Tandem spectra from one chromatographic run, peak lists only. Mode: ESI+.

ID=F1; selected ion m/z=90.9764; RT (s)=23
* mass=79.0180;height=100
* mass=80.0344;height=3
* mass=81.0331;height=3
* mass=88.0231;height=42
* mass=90.9774;height=2

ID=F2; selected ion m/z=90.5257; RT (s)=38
* mass=79.0180;height=100
* mass=88.0231;height=59

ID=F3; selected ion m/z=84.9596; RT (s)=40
* mass=84.9597;height=100
* mass=85.0285;height=18
* mass=85.0397;height=43
* mass=85.0473;height=16
* mass=85.0648;height=14
* mass=85.0760;height=35

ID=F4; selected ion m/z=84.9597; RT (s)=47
* mass=84.9597;height=100
* mass=85.0285;height=14
* mass=85.0396;height=28
* mass=85.0473;height=13
* mass=85.0648;height=8
* mass=85.0761;height=18

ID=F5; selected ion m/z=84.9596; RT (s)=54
* mass=84.9597;height=100
* mass=85.0285;height=12
* mass=85.0397;height=22
* mass=85.0474;height=12
* mass=85.0649;height=6
* mass=85.0761;height=15
* mass=85.0843;height=3

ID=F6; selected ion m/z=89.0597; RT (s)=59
* mass=87.0041;height=100
* mass=89.0599;height=24

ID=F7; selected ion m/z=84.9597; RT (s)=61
* mass=84.9597;height=100
* mass=85.0285;height=11
* mass=85.0397;height=18
* mass=85.0473;height=9
* mass=85.0649;height=4
* mass=85.0761;height=12
* mass=85.0840;height=2

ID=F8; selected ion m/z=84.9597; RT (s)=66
* mass=84.9597;height=100
* mass=85.0286;height=9
* mass=85.0396;height=20
* mass=85.0474;height=10
* mass=85.0649;height=4
* mass=85.0760;height=17
* mass=85.0839;height=3

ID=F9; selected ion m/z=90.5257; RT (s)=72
* mass=79.0180;height=100
* mass=88.0231;height=56

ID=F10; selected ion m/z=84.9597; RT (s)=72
* mass=84.9597;height=100
* mass=85.0286;height=10
* mass=85.0397;height=20
* mass=85.0474;height=10
* mass=85.0647;height=5
* mass=85.0761;height=16
* mass=85.0840;height=3

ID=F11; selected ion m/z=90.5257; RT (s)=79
* mass=79.0180;height=100
* mass=88.0232;height=52

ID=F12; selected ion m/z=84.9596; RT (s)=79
* mass=84.9597;height=100
* mass=85.0285;height=13
* mass=85.0397;height=26
* mass=85.0475;height=15
* mass=85.0648;height=6
* mass=85.0761;height=17

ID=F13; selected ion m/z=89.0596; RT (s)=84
* mass=87.0040;height=100
* mass=89.0597;height=48

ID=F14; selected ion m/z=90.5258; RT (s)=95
* mass=79.0180;height=100
* mass=80.0685;height=2
* mass=88.0231;height=50

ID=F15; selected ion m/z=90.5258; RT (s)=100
* mass=76.5154;height=19
* mass=79.0180;height=100
* mass=88.0231;height=53
* mass=90.5260;height=10

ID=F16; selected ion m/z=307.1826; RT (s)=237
* mass=113.0596;height=100
* mass=114.0630;height=90
* mass=115.0642;height=49
* mass=116.0672;height=29

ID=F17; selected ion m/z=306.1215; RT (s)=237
* mass=113.0596;height=100
* mass=114.0629;height=47
* mass=115.0642;height=37

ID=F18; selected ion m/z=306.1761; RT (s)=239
* mass=113.0596;height=100
* mass=114.0629;height=13
* mass=115.0750;height=80

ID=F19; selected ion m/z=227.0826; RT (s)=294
* mass=93.0101;height=2
* mass=95.0490;height=2
* mass=107.0490;height=19
* mass=135.0801;height=100
* mass=227.0831;height=36

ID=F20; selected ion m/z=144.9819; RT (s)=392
* mass=100.0755;height=2
* mass=100.1120;height=37
* mass=103.9555;height=12
* mass=121.9660;height=100
* mass=144.9819;height=7

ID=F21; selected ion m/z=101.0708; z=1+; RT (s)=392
* mass=87.0285;height=2
* mass=101.0709;height=100

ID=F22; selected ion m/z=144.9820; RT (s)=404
* mass=100.0755;height=1
* mass=100.1120;height=31
* mass=103.9555;height=12
* mass=121.9660;height=100
* mass=144.9820;height=7

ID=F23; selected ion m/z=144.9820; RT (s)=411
* mass=80.9394;height=1
* mass=100.1120;height=31
* mass=103.9555;height=13
* mass=121.9661;height=100
* mass=144.9820;height=8

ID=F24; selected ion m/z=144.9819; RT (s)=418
* mass=100.1120;height=37
* mass=103.9555;height=12
* mass=121.9661;height=100
* mass=144.9820;height=8

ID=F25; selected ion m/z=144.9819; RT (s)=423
* mass=100.1120;height=39
* mass=103.9555;height=12
* mass=121.9661;height=100
* mass=144.9820;height=8

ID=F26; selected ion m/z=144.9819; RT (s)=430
* mass=100.1120;height=27
* mass=103.9555;height=13
* mass=121.9660;height=100
* mass=144.9820;height=7

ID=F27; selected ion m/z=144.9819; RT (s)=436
* mass=100.1120;height=26
* mass=103.9555;height=13
* mass=121.9660;height=100
* mass=144.9820;height=7

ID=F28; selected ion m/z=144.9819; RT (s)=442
* mass=80.9394;height=1
* mass=100.1120;height=23
* mass=103.9555;height=12
* mass=121.9660;height=100
* mass=144.9820;height=8

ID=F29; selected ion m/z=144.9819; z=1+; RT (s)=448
* mass=100.1120;height=20
* mass=103.9554;height=12
* mass=121.9660;height=100
* mass=144.9820;height=8

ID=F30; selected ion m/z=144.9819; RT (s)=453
* mass=100.1120;height=18
* mass=103.9555;height=12
* mass=121.9660;height=100
* mass=144.9820;height=8

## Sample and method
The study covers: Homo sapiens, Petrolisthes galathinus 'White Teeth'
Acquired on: Q Exactive
Study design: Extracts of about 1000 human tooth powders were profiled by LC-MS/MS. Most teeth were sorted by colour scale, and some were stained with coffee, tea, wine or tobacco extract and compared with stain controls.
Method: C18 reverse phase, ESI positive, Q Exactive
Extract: methanol-water (1:1)
Project: phase2 1000 teeth
